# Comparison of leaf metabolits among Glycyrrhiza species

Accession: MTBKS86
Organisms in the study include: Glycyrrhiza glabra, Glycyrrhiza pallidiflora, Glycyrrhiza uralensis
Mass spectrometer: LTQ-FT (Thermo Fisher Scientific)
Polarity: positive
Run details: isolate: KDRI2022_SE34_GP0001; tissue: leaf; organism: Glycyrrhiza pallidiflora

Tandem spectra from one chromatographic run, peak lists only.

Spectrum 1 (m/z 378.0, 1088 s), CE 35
310.0 <100>

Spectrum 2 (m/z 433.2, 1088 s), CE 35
275.1 <2>, 301.1 <100>, 302.1 <5>, 317.2 <3>, 333.2 <1>, 335.3 <1>, 343.2 <3>, 387.1 <1>, 403.1 <1>, 415.2 <4>

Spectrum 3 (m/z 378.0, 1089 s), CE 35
310.0 <100>

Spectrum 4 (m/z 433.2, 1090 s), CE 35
275.2 <2>, 301.1 <100>, 302.2 <5>, 317.1 <3>, 333.2 <2>, 335.2 <2>, 343.2 <2>, 387.1 <2>, 415.2 <4>

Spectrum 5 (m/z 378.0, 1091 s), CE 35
310.0 <100>

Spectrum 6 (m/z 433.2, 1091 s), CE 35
275.1 <3>, 301.2 <100>, 302.2 <5>, 317.2 <3>, 333.1 <2>, 335.2 <1>, 343.1 <2>, 403.3 <1>, 415.2 <3>

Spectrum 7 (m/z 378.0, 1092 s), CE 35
310.0 <100>

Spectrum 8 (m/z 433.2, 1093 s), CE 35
275.1 <3>, 301.2 <100>, 302.3 <5>, 317.2 <4>, 335.1 <2>, 343.3 <3>, 415.3 <4>

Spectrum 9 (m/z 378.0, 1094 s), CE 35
310.0 <100>

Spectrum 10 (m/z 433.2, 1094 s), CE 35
275.1 <2>, 301.1 <100>, 302.2 <5>, 317.1 <4>, 333.1 <1>, 335.1 <2>, 343.2 <2>, 415.2 <4>

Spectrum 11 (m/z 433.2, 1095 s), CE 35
275.1 <2>, 301.2 <100>, 302.2 <5>, 317.1 <4>, 335.2 <1>, 343.3 <3>, 415.2 <3>

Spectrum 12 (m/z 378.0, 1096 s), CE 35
310.0 <100>

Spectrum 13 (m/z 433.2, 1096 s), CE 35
275.1 <3>, 301.1 <100>, 302.3 <5>, 317.2 <3>, 335.1 <2>, 343.3 <3>, 415.3 <2>

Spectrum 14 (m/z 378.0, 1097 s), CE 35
310.0 <100>

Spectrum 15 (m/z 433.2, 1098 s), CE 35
275.1 <2>, 301.1 <100>, 302.2 <4>, 317.1 <3>, 335.2 <1>, 343.2 <2>, 415.2 <3>

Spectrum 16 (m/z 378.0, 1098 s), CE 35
310.0 <100>

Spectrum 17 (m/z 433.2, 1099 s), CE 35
275.1 <2>, 301.1 <100>, 302.2 <4>, 317.2 <5>, 333.1 <1>, 335.2 <2>, 343.3 <3>, 415.2 <3>

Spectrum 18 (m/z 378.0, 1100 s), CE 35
310.0 <100>

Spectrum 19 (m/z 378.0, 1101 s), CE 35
310.0 <100>

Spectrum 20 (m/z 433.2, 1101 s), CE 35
275.2 <4>, 301.1 <100>, 302.2 <4>, 317.1 <4>, 333.1 <2>, 335.2 <4>, 343.2 <3>, 387.1 <1>, 403.2 <1>, 415.2 <3>

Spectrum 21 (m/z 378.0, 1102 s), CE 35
310.0 <100>

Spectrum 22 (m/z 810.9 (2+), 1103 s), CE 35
308.2 <4>, 439.2 <3>, 456.3 <4>, 665.9 <15>, 666.6 <10>, 671.2 <3>, 679.8 <52>, 680.5 <47>, 722.4 <14>, 723.1 <11>, 727.3 <3>, 728.1 <7>, 736.4 <100>, 737.0 <76>, 788.1 <30>, 789.0 <4>, 793.2 <12>, 794.0 <5>, 801.4 <3>, 802.1 <4>, 994.5 <6>, 995.5 <3>, 1065.5 <13>, 1066.5 <6>, 1164.5 <32>, 1165.6 <15>, 1221.6 <13>, 1222.6 <6>

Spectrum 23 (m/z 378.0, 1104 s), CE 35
310.0 <100>

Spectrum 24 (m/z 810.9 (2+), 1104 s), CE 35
308.2 <5>, 421.3 <3>, 456.2 <2>, 538.3 <3>, 665.8 <13>, 666.5 <10>, 679.8 <47>, 680.5 <36>, 722.4 <11>, 723.1 <11>, 727.7 <7>, 736.4 <100>, 737.0 <72>, 787.9 <18>, 788.5 <17>, 793.2 <12>, 794.0 <6>, 801.7 <6>, 994.5 <6>, 995.5 <3>, 1065.5 <12>, 1066.5 <5>, 1164.6 <28>, 1165.6 <14>, 1166.6 <3>, 1221.6 <10>, 1222.6 <7>, 1358.7 <2>

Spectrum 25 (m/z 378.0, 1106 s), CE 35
310.0 <100>

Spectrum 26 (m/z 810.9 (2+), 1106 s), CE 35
308.2 <3>, 421.3 <2>, 439.3 <2>, 456.2 <1>, 538.3 <2>, 666.1 <15>, 679.9 <34>, 680.5 <24>, 722.7 <15>, 727.4 <2>, 728.1 <4>, 736.6 <100>, 737.5 <7>, 788.1 <18>, 789.0 <2>, 793.1 <7>, 794.0 <3>, 801.7 <4>, 994.5 <4>, 995.5 <2>, 1065.5 <7>, 1066.5 <4>, 1136.4 <1>, 1164.5 <17>, 1165.6 <9>, 1166.6 <1>, 1221.5 <7>, 1222.5 <3>

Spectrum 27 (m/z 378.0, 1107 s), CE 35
309.9 <100>

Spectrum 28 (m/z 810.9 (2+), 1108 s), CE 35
308.2 <2>, 421.3 <2>, 439.2 <2>, 456.2 <2>, 538.3 <2>, 665.8 <8>, 666.5 <6>, 671.2 <2>, 680.1 <49>, 681.0 <4>, 722.4 <9>, 723.1 <8>, 727.7 <4>, 736.6 <100>, 737.5 <8>, 787.9 <10>, 788.6 <10>, 793.2 <7>, 794.0 <3>, 801.6 <5>, 994.5 <5>, 1065.5 <8>, 1066.5 <3>, 1164.5 <17>, 1165.6 <9>, 1166.8 <2>, 1221.6 <7>, 1222.6 <4>

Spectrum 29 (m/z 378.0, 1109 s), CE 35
310.0 <100>

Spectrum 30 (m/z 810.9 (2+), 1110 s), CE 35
308.3 <2>, 421.2 <2>, 439.2 <2>, 456.2 <2>, 538.3 <2>, 666.1 <13>, 666.9 <2>, 679.8 <31>, 680.5 <25>, 722.6 <17>, 723.4 <2>, 727.7 <6>, 736.6 <100>, 737.5 <8>, 788.1 <19>, 789.0 <3>, 792.8 <4>, 793.5 <7>, 801.7 <4>, 994.5 <4>, 995.5 <2>, 1065.5 <7>, 1066.5 <4>, 1164.5 <19>, 1165.5 <9>, 1166.5 <2>, 1221.6 <7>, 1222.6 <5>
